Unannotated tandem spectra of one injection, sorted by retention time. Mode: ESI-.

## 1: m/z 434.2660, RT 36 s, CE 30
          mz    intensity
-------------------------
    374.2449          100

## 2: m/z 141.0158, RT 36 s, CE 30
          mz    intensity
-------------------------
    110.8113           26
    141.0194          100

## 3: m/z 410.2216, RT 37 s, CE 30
          mz    intensity
-------------------------
    117.2964           12
    118.7661           14
    121.1238           12
    145.3072           12
    179.7425           14
    213.5890           58
    213.6153           59
    331.4749           14
    374.2465          100

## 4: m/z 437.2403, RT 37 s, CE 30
          mz    intensity
-------------------------
    112.9189            7
    375.2488           31
    376.2517           14
    377.2541          100

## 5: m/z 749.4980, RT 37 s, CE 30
          mz    intensity
-------------------------
    374.2449          100

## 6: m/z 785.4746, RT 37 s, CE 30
          mz    intensity
-------------------------
    123.1604           14
    177.0011           14
    204.9964           14
    213.8220          100
    304.2478           19
    374.2411           25
    410.2222           26

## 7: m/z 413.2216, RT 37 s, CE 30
          mz    intensity
-------------------------
     98.9965           76
    166.8402           72
    200.0515           78
    375.2462           95
    393.2320          100

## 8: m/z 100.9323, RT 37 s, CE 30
          mz    intensity
-------------------------
     91.8748            2
    100.9322          100

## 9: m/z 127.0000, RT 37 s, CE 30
          mz    intensity
-------------------------
     73.0247           82
     75.0221           65
     84.0882           74
     91.9728           68
    100.0520           75
    109.0428           69
    110.0183          100

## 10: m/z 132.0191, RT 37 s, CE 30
          mz    intensity
-------------------------
     77.0131           97
     91.0289          100
    132.0204           28

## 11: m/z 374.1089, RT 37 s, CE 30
          mz    intensity
-------------------------
    374.0995            1
    374.2450          100
    374.3582            1

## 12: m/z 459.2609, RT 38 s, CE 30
          mz    intensity
-------------------------
     84.0077          100
     86.9999           17
     94.9488           14
    220.7656           30
    247.9787           18

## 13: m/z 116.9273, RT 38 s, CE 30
          mz    intensity
-------------------------
     90.0084            1
     99.9246           22
    116.9272          100

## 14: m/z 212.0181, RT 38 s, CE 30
          mz    intensity
-------------------------
     92.0493           30
    136.0426           22
    141.0004           34
    146.0964           50
    148.1122          100
    156.0116           22

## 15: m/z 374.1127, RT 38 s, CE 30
          mz    intensity
-------------------------
    374.1296            1
    374.1558            1
    374.2449          100
    374.3320            1
    374.3555            1

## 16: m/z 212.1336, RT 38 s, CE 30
          mz    intensity
-------------------------
     92.0493           31
    136.0428           23
    141.0004           31
    146.0965           48
    148.1122          100
    156.0116           23

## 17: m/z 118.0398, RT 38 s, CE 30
          mz    intensity
-------------------------
     83.9332            7
     91.0291           40
    100.9247           74
    118.0401          100

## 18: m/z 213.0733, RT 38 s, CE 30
          mz    intensity
-------------------------
     92.0495           15
     93.0526           19
    136.0429           15
    137.0457            8
    141.0003           16
    142.0039           20
    147.1000           48
    148.1120            8
    149.1156          100
    156.0112            6
    157.0147           10

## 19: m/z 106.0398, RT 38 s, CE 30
          mz    intensity
-------------------------
     91.0935            3
     93.3171            3
    106.0399          100

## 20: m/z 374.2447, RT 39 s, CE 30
          mz    intensity
-------------------------
     93.5585            1
    374.2449          100

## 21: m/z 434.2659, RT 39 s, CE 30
          mz    intensity
-------------------------
    374.2451          100

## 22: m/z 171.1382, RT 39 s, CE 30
          mz    intensity
-------------------------
     88.9868            1
     89.0231            1
     99.9244            1
    144.0190            2
    144.0557            2
    171.1383          100

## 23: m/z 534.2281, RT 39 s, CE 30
          mz    intensity
-------------------------
     91.9500            4
     93.0745            4
    100.9322           39
    115.9195          100
    154.0789            5
    158.9743           53
    220.7645            9

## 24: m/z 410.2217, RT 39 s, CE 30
          mz    intensity
-------------------------
     91.2663           10
    113.2146           10
    113.7155            9
    124.6857            9
    163.7397            9
    213.5938          100
    237.5138            9
    267.9231           10
    304.2471           14
    374.2451           22

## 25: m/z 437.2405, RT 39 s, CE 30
          mz    intensity
-------------------------
    118.8336           13
    218.0019           50
    375.2466           17
    377.2534          100

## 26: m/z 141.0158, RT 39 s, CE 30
          mz    intensity
-------------------------
     83.1071           27
    114.0086           35
    114.9067           26
    141.0195          100

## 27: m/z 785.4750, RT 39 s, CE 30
          mz    intensity
-------------------------
     82.9112           58
    223.1793           61
    289.8445           54
    304.2328          100
    304.2677           66
    410.2191           77
    502.2589           64
    528.7386           61

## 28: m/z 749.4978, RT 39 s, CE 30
          mz    intensity
-------------------------
    374.2449          100

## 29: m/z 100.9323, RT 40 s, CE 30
          mz    intensity
-------------------------
     94.0474            3
    100.9321          100

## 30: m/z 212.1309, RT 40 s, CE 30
          mz    intensity
-------------------------
     92.0493           29
    136.0425           24
    141.0005           30
    146.0965           44
    148.1122          100
    156.0115           21

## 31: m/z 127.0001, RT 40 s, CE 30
          mz    intensity
-------------------------
    103.1697          100

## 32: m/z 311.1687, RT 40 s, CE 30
          mz    intensity
-------------------------
    183.0114            6
    311.1688          100

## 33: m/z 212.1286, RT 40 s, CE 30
          mz    intensity
-------------------------
     92.0493           29
    136.0428           19
    141.0005           29
    146.0964           43
    148.1121          100
    156.0116           21

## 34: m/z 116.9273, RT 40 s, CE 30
          mz    intensity
-------------------------
     90.0085            2
     99.9245           23
    116.9272          100

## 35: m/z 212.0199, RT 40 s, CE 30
          mz    intensity
-------------------------
     92.0493           29
    136.0426           22
    141.0004           30
    146.0964           48
    148.1122          100
    156.0115           21

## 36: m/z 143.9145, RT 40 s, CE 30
          mz    intensity
-------------------------
     99.9246          100
    143.9145           11

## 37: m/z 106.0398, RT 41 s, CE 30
          mz    intensity
-------------------------
     90.0092            2
    106.0398          100

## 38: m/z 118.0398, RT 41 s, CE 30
          mz    intensity
-------------------------
     91.0288           48
    100.9249           49
    118.0398          100

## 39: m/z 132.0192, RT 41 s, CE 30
          mz    intensity
-------------------------
     77.0133          100
     91.0288           61
     92.9167           15

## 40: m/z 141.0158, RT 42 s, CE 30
          mz    intensity
-------------------------
    105.0676           41
    114.0090           46
    141.0190          100

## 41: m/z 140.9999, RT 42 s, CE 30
          mz    intensity
-------------------------
    105.0448          100

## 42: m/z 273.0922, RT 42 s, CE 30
          mz    intensity
-------------------------
     93.0333          100
    273.0923           92

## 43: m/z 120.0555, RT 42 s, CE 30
          mz    intensity
-------------------------
     92.0243            6
    120.0555          100

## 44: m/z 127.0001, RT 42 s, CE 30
          mz    intensity
-------------------------
     74.3857          100

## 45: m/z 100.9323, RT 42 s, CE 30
          mz    intensity
-------------------------
     99.9245           73
    100.9246           21
    100.9322          100

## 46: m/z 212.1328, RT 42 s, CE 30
          mz    intensity
-------------------------
     92.0493           28
    134.0269            5
    136.0427           23
    141.0005           28
    146.0966           47
    148.1121          100
    156.0115           20

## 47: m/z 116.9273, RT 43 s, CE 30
          mz    intensity
-------------------------
     90.0084            2
     99.9246           22
    116.9272          100

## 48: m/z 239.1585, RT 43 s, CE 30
          mz    intensity
-------------------------
    116.9708            1
    168.8668            1
    223.0270            1
    239.1586          100

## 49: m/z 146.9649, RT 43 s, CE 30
          mz    intensity
-------------------------
     75.2800           96
    133.4670          100

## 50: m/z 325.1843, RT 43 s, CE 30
          mz    intensity
-------------------------
    183.0113            4
    325.1843          100

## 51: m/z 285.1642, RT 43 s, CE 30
          mz    intensity
-------------------------
    116.9278            7
    174.9913           24
    202.9874           51
    203.0224            7
    217.0026           23
    239.1591          100

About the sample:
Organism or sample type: Homo sapiens
Mass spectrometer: Thermo Q Exactive HF hybrid Orbitrap
Study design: Human iPSC-derived cardiomyocytes with HADHA mutation or knockout were compared with wild type after fatty acid supplementation. Untargeted lipidomics was used to study fatty acid oxidation defects and cardiolipin remodeling.
Method: reversed phase C18, negative mode
Treatment: fatty acid supplementation
Time: 6 days
Genotype: HADHA mutant
Mass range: lowmz
Material: iPSC-derived cardiomyocytes
Dataset: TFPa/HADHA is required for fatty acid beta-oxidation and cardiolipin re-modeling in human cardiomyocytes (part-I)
